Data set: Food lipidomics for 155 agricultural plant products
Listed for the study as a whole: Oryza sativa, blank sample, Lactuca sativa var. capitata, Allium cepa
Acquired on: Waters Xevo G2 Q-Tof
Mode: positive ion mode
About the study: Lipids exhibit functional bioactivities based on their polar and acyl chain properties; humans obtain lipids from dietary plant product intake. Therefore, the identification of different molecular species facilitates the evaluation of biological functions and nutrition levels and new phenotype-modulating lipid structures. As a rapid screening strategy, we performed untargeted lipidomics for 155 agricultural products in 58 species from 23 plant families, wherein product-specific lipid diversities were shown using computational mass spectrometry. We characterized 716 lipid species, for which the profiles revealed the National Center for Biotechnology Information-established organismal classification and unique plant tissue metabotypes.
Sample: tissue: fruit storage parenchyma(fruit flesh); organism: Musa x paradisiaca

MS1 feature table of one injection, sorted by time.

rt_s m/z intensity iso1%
571 1023.914 4.3e2 -
571 931.857 1.0e3 -
571 392.290 5.8e2 -
571 866.827 3.6e2 -
571 169.134 9.4e2 -
571 207.158 1.0e3 -
571 128.106 4.7e2 -
572 894.843 3.0e2 -
572 1426.391 6.3e2 -
572 824.780 3.0e2 -
573 968.878 8.8e2 -
573 980.881 5.1e2 -
573 199.168 5.5e2 -
573 392.283 5.4e2 -
573 969.892 9.6e2 -
574 974.815 3.7e2 -
574 695.634 3.4e2 -
574 958.888 3.3e2 -
574 301.217 4.7e2 -
574 892.830 4.1e2 -
575 933.857 3.4e2 -
575 151.118 3.1e2 -
575 810.730 2.9e2 -
575 690.510 5.7e2 -
575 410.383 6.8e2 -
575 167.036 5.1e2 -
575 935.809 4.5e2 -
575 756.561 3.2e2 -
575 970.871 9.6e2 -
575 673.476 3.6e2 -
575 158.153 3.5e2 -
575 936.794 3.4e2 -
575 137.109 2.8e2 -
576 125.109 5.1e2 -
576 251.192 4.0e2 -
576 392.294 5.8e2 -
576 933.865 3.0e2 -
576 958.867 1.0e3 -
576 971.872 9.8e2 -
576 219.175 4.4e2 -
576 234.053 3.1e2 -
577 171.150 5.1e2 -
577 688.486 3.7e2 -
577 209.081 2.8e2 -
577 973.865 4.4e2 -
577 944.873 3.3e2 -
577 758.565 3.1e2 -
577 207.160 3.5e2 -
577 1365.428 2.9e2 129
577 998.901 6.6e2 -
577 392.302 4.0e2 -
577 692.526 3.7e2 -
577 1000.895 3.5e2 -
578 155.115 4.5e2 -
578 880.842 3.2e2 -
578 918.847 2.7e2 -
578 716.534 3.4e2 -
578 997.882 6.1e2 -
578 279.160 5.6e2 -
578 251.184 3.1e2 -
578 836.790 2.8e2 -
579 248.164 3.1e2 -
579 237.178 3.1e2 -
579 997.902 4.7e2 -
579 450.364 3.0e2 -
580 998.889 5.2e2 61
580 125.107 5.4e2 -
580 151.125 4.6e2 -
580 129.102 6.6e2 -
580 918.825 3.2e2 -
580 149.019 4.9e2 -
580 156.112 3.0e2 -
581 996.906 3.7e2 -
581 878.829 3.6e2 -
581 167.035 5.6e2 -
582 171.153 6.1e2 -
582 301.218 4.0e2 -
582 206.154 3.3e2 -
582 219.175 2.9e2 -
582 139.123 4.7e2 -
582 199.167 4.2e2 -
582 957.878 8.5e2 -
582 279.159 6.4e2 -
582 998.909 3.5e2 -
582 171.144 6.3e2 -
582 129.105 4.0e2 -
583 183.151 5.2e2 -
583 997.887 4.0e2 -
583 114.091 3.4e2 -
583 190.957 9.7e2 -
583 399.344 5.8e2 -
583 690.491 4.2e2 -
583 409.389 3.8e2 -
584 996.897 4.3e2 68
584 251.171 3.6e2 -
584 209.082 6.8e2 -
584 111.090 5.8e2 -
584 129.101 4.0e2 -
584 170.158 3.6e2 -
584 1023.888 3.3e2 -
584 137.108 3.0e2 -
585 995.862 8.5e2 -
585 338.336 3.9e2 -
585 207.159 3.2e2 -
585 183.147 4.8e2 -
585 994.847 3.9e2 -
585 1035.907 3.1e2 -
586 1098.950 3.0e2 -
586 413.266 3.0e2 -
586 907.856 9.5e2 85
586 155.122 3.8e2 -
587 149.024 9.9e2 -
587 984.886 6.7e2 -
587 392.292 5.5e2 -
587 947.877 5.2e2 -
587 156.139 3.1e2 -
587 1025.929 4.4e2 -
588 1024.910 9.1e2 -
588 279.157 6.8e2 -
588 996.915 2.8e2 -
588 1024.898 6.0e2 -
588 167.039 3.9e2 -
588 948.898 3.0e2 -
589 427.375 6.1e2 -
589 279.180 3.1e2 -
589 142.125 4.6e2 -
589 128.106 9.8e2 -
589 881.829 4.0e2 -
589 183.144 6.1e2 -
589 690.508 5.9e2 -
590 423.393 1.1e3 -
590 129.103 3.9e2 -
590 279.096 3.8e2 -
590 691.510 3.8e2 -
590 251.184 3.1e2 -
590 690.496 5.2e2 -
590 424.402 3.3e2 -
590 237.182 2.8e2 -
591 190.958 9.0e2 -
591 207.158 6.3e2 -
591 125.109 5.1e2 -
591 338.343 3.7e2 -
591 301.218 6.0e2 -
591 970.881 4.5e2 -
591 392.282 4.3e2 -
591 907.853 4.4e2 -
592 423.400 9.3e2 -
592 982.888 6.6e2 -
592 1385.246 4.0e2 -
592 142.123 3.6e2 -
592 279.160 5.2e2 -
593 945.871 8.2e2 -
593 971.876 6.8e2 38
593 371.314 4.1e2 -
593 219.178 3.2e2 -
593 1011.906 3.0e2 -
593 169.136 6.3e2 -
593 125.106 5.9e2 -
593 167.034 5.6e2 -
593 397.378 5.3e2 -
593 183.153 5.0e2 -
593 128.103 4.4e2 -
593 191.074 3.9e2 -
593 894.850 3.8e2 -
593 128.107 4.9e2 -
593 151.122 4.7e2 -
593 183.147 3.8e2 -
593 139.120 3.4e2 -
594 960.891 6.4e2 -
594 129.066 2.9e2 -
594 975.905 4.3e2 -
594 155.114 2.9e2 -
594 137.104 2.9e2 -
594 938.853 3.6e2 -
594 125.111 3.1e2 -
595 894.833 2.8e2 -
595 973.884 5.7e2 -
595 690.488 5.5e2 -
595 397.385 4.7e2 -
595 938.807 3.2e2 -
595 974.901 6.8e2 -
596 934.872 6.9e2 -
596 970.873 6.6e2 -
596 171.145 6.3e2 -
596 149.029 5.4e2 -
596 392.282 5.3e2 -
596 207.161 4.6e2 -
596 302.225 2.9e2 -
596 137.109 4.4e2 -
596 690.504 5.2e2 -
596 131.108 3.5e2 -
596 128.111 3.5e2 -
597 1010.896 5.6e2 -
597 419.319 3.7e2 -
597 199.175 3.0e2 -
598 171.151 5.7e2 -
598 975.905 3.0e2 -
598 858.809 8.8e2 -
598 183.148 6.6e2 -
598 934.885 5.6e2 -
